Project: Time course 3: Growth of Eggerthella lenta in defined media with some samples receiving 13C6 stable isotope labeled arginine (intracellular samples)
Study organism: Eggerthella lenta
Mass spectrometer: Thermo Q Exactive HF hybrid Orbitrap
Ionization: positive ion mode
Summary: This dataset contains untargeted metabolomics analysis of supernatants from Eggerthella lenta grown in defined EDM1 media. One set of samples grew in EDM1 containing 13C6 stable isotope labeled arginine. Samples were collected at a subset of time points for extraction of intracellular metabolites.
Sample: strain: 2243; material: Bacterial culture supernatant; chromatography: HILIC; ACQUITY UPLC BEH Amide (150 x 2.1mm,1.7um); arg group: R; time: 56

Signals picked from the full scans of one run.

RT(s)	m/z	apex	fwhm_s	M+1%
515	365.106	5.3e4	3	-
515	451.053	5.2e4	4	-
515	159.027	5.1e4	18	-
515	130.058	4.9e4	5	-
515	374.051	4.7e4	4	-
515	162.076	4.6e4	6	-
516	77.039	7.1e5	5	-
516	87.092	5.5e5	5	-
516	175.119	3.7e5	6	-
516	286.994	3.1e5	5	-
516	176.103	2.8e5	4	-
516	384.036	1.1e5	3	-
516	159.076	1.0e5	4	-
516	392.037	1.0e5	3	-
516	414.019	7.5e4	6	-
516	279.928	7.0e4	6	-
516	196.153	6.3e4	3	-
516	214.043	5.6e4	4	-
516	213.976	5.3e4	22	-
516	550.999	4.2e4	4	-
517	205.975	1.7e5	8	-
517	196.180	1.5e5	8	-
517	244.130	1.5e5	2	-
517	273.156	1.1e5	3	-
517	74.098	9.0e4	9	-
517	200.192	7.5e4	63	-
517	199.070	6.7e4	8	-
517	529.017	4.3e4	3	-
517	214.036	1.4e5	2	-
517	190.119	1.3e5	4	-
517	364.937	5.2e4	6	-
518	150.014	3.1e5	7	-
518	158.022	9.0e4	5	-
518	257.947	7.6e4	6	-
518	200.996	7.6e4	7	-
518	118.088	5.6e4	7	-
519	77.039	7.2e5	2	-
519	215.105	1.1e5	7	-
519	250.178	5.1e4	6	-
519	277.039	4.8e4	4	-
519	196.188	4.6e4	12	-
519	118.068	4.3e4	6	-
519	95.049	3.1e5	21	6
519	214.031	3.1e5	13	14
519	142.948	8.8e4	8	-
519	199.083	7.1e4	7	-
519	214.212	4.7e4	8	-
519	228.232	4.2e4	15	-
520	142.086	2.1e5	90	11
520	88.076	2.1e5	10	-
520	150.058	1.9e5	19	-
520	227.957	1.3e5	4	-
520	186.981	6.6e4	7	-
520	103.956	6.4e4	10	-
520	172.153	6.2e4	9	-
520	139.050	5.7e4	8	-
520	133.061	4.6e4	4	-
520	165.064	4.2e4	14	-
520	90.055	4.8e5	17	-
520	105.045	1.9e5	41	-
520	114.066	1.6e5	90	-
520	214.123	9.1e4	9	-
520	197.168	9.0e4	12	-
520	218.153	4.8e4	10	-
520	158.020	4.7e4	6	-
520	200.074	4.6e4	8	-
521	77.039	7.4e5	3	-
521	255.171	3.5e5	5	16
521	214.035	2.3e5	3	-
521	214.067	1.9e5	6	-
521	100.112	1.7e5	24	-
521	214.056	1.0e5	17	-
521	307.023	9.3e4	2	-
521	196.156	8.9e4	6	-
521	214.126	8.1e4	6	-
521	231.103	7.1e4	6	-
521	217.098	7.1e4	53	-
521	231.130	5.8e4	7	-
521	200.164	4.2e4	6	-
522	192.024	4.0e5	3	-
522	243.006	1.4e5	3	-
522	196.219	6.9e4	30	-
522	365.106	4.3e4	3	-
522	349.033	2.9e5	2	-
522	196.162	2.1e5	6	-
522	85.029	4.4e4	3	-
523	214.029	2.3e5	8	-
523	253.155	1.7e5	4	-
524	77.039	7.5e5	3	9
524	60.045	4.3e5	10	-
524	214.146	3.4e5	18	-
524	122.097	1.6e5	9	-
524	119.086	6.3e4	7	-
524	213.975	5.4e4	7	-
525	150.059	2.4e5	2	-
525	148.112	6.4e4	5	-
525	176.766	1.7e5	7	-
525	74.024	1.2e5	4	-
526	175.444	1.7e5	5	-
526	176.761	6.9e5	3	-
526	175.448	6.7e5	3	-
526	86.060	4.8e5	5	-
526	158.514	3.0e5	3	-
526	159.642	2.8e5	2	-
526	97.076	2.6e5	6	-
526	142.050	2.2e5	4	-
526	214.972	2.1e5	7	-
526	87.798	1.8e5	6	-
526	87.800	1.7e5	5	-
526	213.213	1.7e5	8	-
526	182.123	1.4e5	4	-
526	131.106	1.2e5	4	-
526	102.079	1.1e5	5	-
526	232.114	9.9e4	4	-
526	95.060	8.7e4	7	-
526	75.790	5.6e4	4	-
527	77.039	6.3e5	2	-
527	98.060	2.5e5	6	-
527	131.082	1.8e5	4	-
527	96.044	1.7e5	5	-
528	176.120	4.7e5	6	-
528	159.064	2.3e5	4	-
528	85.076	2.2e5	7	-
528	111.055	7.9e4	10	-
528	145.170	6.1e4	6	-
528	214.144	2.1e5	7	-
528	275.020	6.7e4	9	-
528	150.113	5.1e4	24	-
529	77.039	6.8e5	5	-
529	214.067	2.4e5	4	-
529	580.214	1.8e5	5	27
529	215.176	1.5e5	3	-
529	253.155	1.4e5	3	-
529	215.105	1.2e5	4	-
529	214.119	8.5e4	7	-
529	233.122	7.6e4	3	-
529	579.206	6.0e4	5	-
529	129.102	5.9e4	17	-
529	134.118	4.9e4	33	-
529	73.076	5.6e4	25	-
530	405.118	2.8e5	9	19
530	131.129	7.6e4	3	-
530	601.189	5.0e4	5	-
530	203.139	5.8e5	5	11
530	178.036	4.1e4	11	-
530	172.133	4.1e4	6	-
531	602.196	1.4e5	6	-
531	231.130	7.0e4	10	-
531	181.058	5.0e4	2	-
532	115.123	5.4e4	25	-
532	130.159	6.6e4	39	-
532	153.064	5.5e4	3	-
532	624.179	4.3e4	6	-
533	175.119	2.5e5	8	-
533	199.082	1.3e5	7	-
533	427.100	1.2e5	7	-
533	395.163	1.2e5	8	-
533	230.022	7.8e4	13	-
533	404.110	5.9e4	8	-
533	181.139	5.2e4	3	-
533	606.371	4.1e4	15	-
533	87.092	4.2e5	5	-
533	271.049	2.0e5	11	-
533	214.143	1.9e5	4	-
533	122.081	1.1e5	21	-
533	215.104	1.1e5	16	-
533	91.054	5.8e4	38	-
533	197.166	5.5e4	10	-
533	462.147	5.1e4	11	-
533	176.144	4.8e4	5	-
534	203.150	4.5e5	4	-
534	196.180	1.8e5	8	-
534	195.123	5.3e4	8	-
534	132.104	5.2e4	15	-
534	213.972	4.4e4	9	-
534	250.178	4.3e4	13	-
535	106.050	1.3e5	3	-
535	298.010	1.0e5	10	-
535	88.112	5.7e4	23	-
535	214.112	2.3e5	17	-
535	196.221	6.5e4	14	-
535	113.107	5.0e4	20	-
535	328.000	4.6e4	14	-
536	220.067	2.9e5	10	-
536	196.153	6.9e4	9	-
536	139.050	4.7e4	9	-
537	223.988	7.1e4	25	-
537	349.982	4.5e4	9	-
537	200.074	4.6e4	7	-
537	195.123	4.3e4	7	-
538	87.092	3.4e5	2	-
538	90.055	4.6e5	4	-
538	60.045	3.6e5	7	-
538	106.050	1.3e5	7	-
538	140.996	8.3e4	14	-
538	89.107	4.2e4	5	-
539	139.963	4.5e4	20	-
540	87.092	3.5e5	4	-
540	198.177	2.8e5	26	-
540	236.073	2.1e5	20	-
540	118.067	7.2e4	7	-
540	157.084	6.4e4	19	-
540	174.128	6.3e4	36	-
541	214.071	3.6e5	5	-
541	114.091	3.4e5	37	-
541	95.049	2.9e5	3	-
541	168.077	5.5e4	13	-
541	218.154	5.3e4	34	-
541	215.077	4.7e4	14	-
542	90.055	4.7e5	7	-
542	214.149	2.9e5	12	-
542	196.162	2.6e5	13	-
542	197.168	8.5e4	13	-
542	214.057	5.8e4	4	-
542	325.044	6.8e5	5	11
542	196.121	5.8e4	14	-
542	419.990	5.6e4	6	-
542	196.187	5.4e4	9	-
543	114.091	3.2e5	4	-
543	347.026	1.9e5	6	-
543	97.029	7.6e4	6	-
543	121.065	5.1e4	20	-
543	522.122	4.6e4	4	-
543	138.995	4.4e4	25	-
543	216.081	1.2e5	10	-
543	369.008	9.7e4	6	-
543	216.146	8.5e4	4	-
545	158.024	1.5e5	12	-
545	214.145	3.1e5	9	-
545	494.812	1.4e5	11	-
545	197.168	1.1e5	25	-
545	90.977	4.8e4	11	-
545	107.967	4.7e4	3	-
545	209.092	4.5e4	22	-
546	87.092	3.4e5	2	6
546	95.049	3.2e5	10	-
546	100.112	1.6e5	23	-
546	113.964	1.1e5	18	-
546	64.016	7.1e4	11	-
547	215.105	1.1e5	12	-
547	214.126	7.4e4	23	-
547	198.196	7.2e4	4	-
547	231.130	6.9e4	8	-
547	118.069	4.9e4	6	-
547	220.170	4.9e4	34	-
547	584.859	4.3e4	16	-
547	374.045	5.2e5	4	-
547	114.091	3.4e5	13	-
547	396.028	1.1e5	4	-
547	106.050	9.4e4	11	-
547	136.022	4.9e4	21	-
547	158.035	4.8e4	17	-
547	218.091	4.7e4	34	-
548	405.983	1.1e5	4	-
548	703.120	4.7e4	3	-
548	213.968	4.2e4	19	-
548	72.081	7.4e5	9	7
548	70.065	2.7e5	3	-
549	189.135	6.5e5	3	-
549	90.055	4.8e5	12	-
549	60.045	3.3e5	8	-
549	188.140	1.5e5	4	-
549	158.024	1.4e5	3	-
549	159.969	1.3e5	21	-
549	231.103	8.3e4	35	-
549	156.077	6.6e4	5	-
549	158.019	6.4e4	27	-
549	78.042	5.9e4	4	-
549	427.965	5.4e4	4	-
549	448.157	5.3e4	4	-
549	195.123	5.3e4	12	-
549	196.159	2.2e5	38	-
549	167.090	1.0e5	38	-
549	196.120	6.5e4	17	-
549	196.151	5.9e4	11	-
549	606.371	4.2e4	17	-
550	234.115	6.2e4	36	-
550	196.219	5.6e4	11	-
551	142.948	1.7e5	3	-
551	214.972	1.6e5	6	-
551	118.069	6.1e4	6	-
551	128.082	5.9e4	32	-
551	584.358	5.3e4	36	56
552	214.064	1.5e5	6	-
552	468.817	7.3e4	2	-
552	562.344	5.8e4	5	-
552	215.077	5.5e4	9	-
552	134.045	4.9e4	7	-
552	159.026	4.2e4	8	-
552	348.858	2.6e5	13	-
552	446.835	1.5e5	11	-
553	196.166	4.1e5	8	-
553	103.956	1.8e5	11	-
553	231.111	1.6e5	8	-
553	158.024	1.3e5	6	-
553	75.100	1.3e5	4	-
553	61.040	1.1e5	66	-
553	416.861	8.7e4	8	-
553	119.086	6.6e4	11	-
553	438.844	4.8e4	8	-
553	182.190	4.7e4	17	-
553	214.060	1.5e5	5	-
553	193.930	1.1e5	11	-
553	170.027	6.7e4	38	-
554	154.017	1.2e5	4	-
554	215.081	9.4e4	15	-
554	159.027	4.4e4	6	-
555	174.124	4.0e5	4	8
555	196.961	3.5e5	7	-
555	87.092	2.6e5	3	-
555	92.037	1.3e5	8	-
555	214.053	1.1e5	3	-
555	269.027	7.8e4	3	-
555	234.956	7.7e4	10	-
555	123.964	6.1e4	11	-
555	128.107	6.0e4	6	-
555	149.023	4.4e4	14	-
555	146.980	7.0e5	10	-
555	232.115	4.8e4	6	-
556	214.074	5.5e5	87	-
556	95.049	3.7e5	6	-
556	75.100	1.5e5	46	-
556	121.966	1.2e5	10	-
556	111.092	9.4e4	10	-
556	105.954	8.8e4	10	-
556	228.232	6.1e4	13	-
556	148.112	4.6e4	18	-
556	223.054	4.2e4	11	-
557	198.177	2.4e5	15	-
557	196.162	2.4e5	10	-
557	88.076	1.9e5	13	-
557	145.986	6.6e4	10	-
557	140.011	4.6e4	4	-
557	196.156	9.6e4	27	-
557	214.047	8.0e4	13	-
558	115.087	7.5e5	5	-
558	87.092	2.7e5	3	-
558	70.065	2.4e5	8	-
558	120.966	1.0e5	9	-
558	218.084	4.5e4	4	-
558	60.045	4.1e5	7	-
558	214.070	3.9e5	8	-
558	214.149	3.5e5	4	-
558	74.060	1.4e5	30	-
558	186.149	8.4e4	36	-
558	119.086	6.5e4	4	-
558	132.105	6.4e4	11	-
558	196.222	6.4e4	14	-
558	192.102	6.1e4	13	-
558	448.836	5.7e4	13	-
558	389.884	5.4e4	13	-
558	116.011	5.3e4	8	-
558	278.876	5.1e4	10	-
558	218.944	4.9e4	8	-
558	200.074	4.6e4	13	-
559	214.211	5.8e4	24	-
559	204.086	4.5e4	5	-
560	214.050	6.7e4	6	-
560	214.042	5.4e4	4	-
560	110.071	4.2e5	3	-
560	78.042	6.5e4	5	-
560	584.860	4.2e4	8	-
561	333.188	3.5e5	3	-
561	196.181	1.8e5	5	-
561	214.060	1.4e5	6	-
561	231.130	6.7e4	4	-
562	87.092	2.7e5	4	-
562	109.064	8.8e4	4	-
562	108.056	8.7e4	3	-
562	95.060	5.8e4	5	-
562	195.123	5.0e4	11	-
562	97.040	4.5e4	35	-
563	178.059	1.9e5	4	-
563	124.051	6.9e4	4	-
563	139.050	5.8e4	12	-
563	146.027	5.4e4	15	-
563	405.951	6.8e4	4	-
563	236.957	4.6e4	13	-
564	90.055	4.6e5	11	-
564	134.081	2.1e5	5	-
564	157.074	1.8e5	3	-
565	70.065	6.8e5	2	-
565	214.035	2.2e5	6	-
565	87.079	1.3e5	3	-
565	77.037	9.7e4	5	-
566	174.466	3.2e5	3	-
566	621.320	1.5e5	5	-
566	87.308	6.2e4	3	-
566	523.343	3.8e5	3	23
566	214.109	3.8e5	11	-
566	157.109	3.1e5	5	-
566	214.144	2.9e5	7	-
566	175.771	2.6e5	5	-
566	74.024	2.0e5	4	-
566	73.064	1.6e5	2	-
566	795.430	1.4e5	3	-
566	87.306	1.1e5	3	-
566	371.213	8.7e4	3	-
566	292.198	8.6e4	6	-
566	159.027	7.5e4	8	-
